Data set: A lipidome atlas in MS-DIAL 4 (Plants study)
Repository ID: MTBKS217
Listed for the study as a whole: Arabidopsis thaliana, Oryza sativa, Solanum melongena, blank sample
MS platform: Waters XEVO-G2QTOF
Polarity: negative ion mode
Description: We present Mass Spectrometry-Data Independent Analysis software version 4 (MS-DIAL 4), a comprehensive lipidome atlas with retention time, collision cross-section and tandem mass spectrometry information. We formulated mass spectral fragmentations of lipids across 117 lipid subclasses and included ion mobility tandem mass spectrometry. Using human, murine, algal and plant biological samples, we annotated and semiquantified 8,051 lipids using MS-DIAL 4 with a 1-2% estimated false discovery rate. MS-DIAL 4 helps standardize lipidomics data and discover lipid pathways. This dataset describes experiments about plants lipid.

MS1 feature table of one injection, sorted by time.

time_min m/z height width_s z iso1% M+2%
14.08 127.871 3.1e2 2 - - -
14.08 225.899 2.6e2 3 - - -
14.08 110.036 2.4e2 1 - - -
14.08 178.977 6.4e2 4 - - -
14.08 256.956 5.4e2 7 - - -
14.08 137.012 4.1e2 2 - - -
14.09 144.880 4.3e2 3 - - -
14.09 182.836 2.9e2 3 - - -
14.09 322.716 5.6e2 8 - - -
14.09 320.715 3.4e2 2 - - -
14.10 125.873 4.4e2 7 - - -
14.10 299.001 3.2e2 2 - - -
14.10 257.960 2.6e2 3 - - -
14.10 174.957 2.9e2 2 - - -
14.10 142.881 2.5e2 2 - - -
14.11 221.843 6.2e2 10 - - -
14.11 106.042 4.6e2 1 - - -
14.11 257.822 3.8e2 6 - - -
14.11 239.895 2.8e2 2 - - -
14.12 178.979 4.0e2 1 - - -
14.12 255.826 3.9e2 3 - - -
14.12 205.841 4.6e2 3 - - -
14.12 144.924 3.0e2 5 - - -
14.12 261.891 3.8e2 2 - - -
14.12 137.006 3.5e2 2 - - -
14.13 187.863 3.9e2 3 - - -
14.13 256.960 5.2e2 3 - - -
14.13 257.818 5.0e2 2 - - -
14.14 205.837 3.5e2 2 - - -
14.14 239.903 2.9e2 2 - - -
14.14 341.050 4.4e2 9 - - -
14.15 160.842 4.7e2 3 - - -
14.15 207.836 2.9e2 5 - - -
14.15 187.861 5.2e2 3 - - -
14.15 190.930 3.4e2 2 - - -
14.16 144.881 3.0e2 5 - - -
14.16 136.054 2.8e2 3 - - -
14.16 215.870 3.7e2 3 - - -
14.17 106.042 3.0e2 3 - - -
14.18 261.892 4.1e2 2 - - -
14.18 124.053 2.9e2 3 - - -
14.18 263.889 2.6e2 1 - - -
14.18 322.711 5.2e2 3 - - -
14.19 137.009 3.3e2 4 - - -
14.20 305.938 2.5e2 2 - - -
14.20 217.861 2.8e2 3 - - -
14.20 102.947 2.7e2 1 - - -
14.20 146.939 4.1e2 3 - - -
14.20 341.916 2.7e2 3 - - -
14.21 150.068 2.5e2 3 - - -
14.22 206.973 7.9e2 16 - - -
14.22 158.976 6.3e2 9 - - -
14.22 257.819 4.2e2 2 - - -
14.22 161.845 2.8e2 4 - - -
14.22 146.936 2.7e2 3 - - -
14.23 255.821 4.5e2 5 - - -
14.23 205.841 3.4e2 2 - - -
14.24 178.977 6.2e2 8 - - -
14.24 187.859 3.1e2 2 - - -
14.25 261.893 4.0e2 4 - - -
14.25 207.834 2.6e2 3 - - -
14.26 256.954 6.0e2 3 - - -
14.26 257.822 3.6e2 4 - - -
14.26 106.042 3.5e2 4 - - -
14.26 144.884 2.7e2 6 - - -
14.26 127.875 2.4e2 2 - - -
14.26 134.037 2.8e2 2 - - -
14.27 255.823 4.5e2 2 - - -
14.27 136.049 2.9e2 2 - - -
14.27 235.927 2.5e2 5 - - -
14.27 207.837 2.7e2 2 - - -
14.28 145.931 3.2e2 3 - - -
14.28 189.859 3.2e2 2 - - -
14.29 256.957 5.0e2 2 - - -
14.29 229.878 3.7e2 3 - - -
14.29 160.840 3.3e2 5 - - -
14.30 210.950 6.0e2 14 - - -
14.30 162.838 3.8e2 9 - - -
14.30 144.881 3.3e2 3 - - -
14.30 221.843 6.1e2 11 - - -
14.30 299.001 3.5e2 8 - - -
14.30 239.905 3.2e2 4 - - -
14.31 320.716 5.7e2 4 - - -
14.31 305.939 3.4e2 3 - - -
14.31 215.871 4.0e2 2 - - -
14.32 322.716 4.9e2 5 - - -
14.32 207.840 4.8e2 3 - - -
14.32 144.924 5.2e2 3 - - -
14.32 341.051 4.4e2 7 - - -
14.32 124.052 3.7e2 3 - - -
14.32 148.052 2.5e2 6 - - -
14.33 255.824 6.1e2 2 - - -
14.33 187.863 4.9e2 3 - - -
14.33 190.930 3.2e2 3 - - -
14.34 257.819 6.3e2 3 - - -
14.35 144.880 4.5e2 1 - - -
14.35 299.864 2.9e2 3 - - -
14.35 182.834 2.8e2 3 - - -
14.35 145.934 2.6e2 3 - - -
14.35 135.902 4.9e2 2 - - -
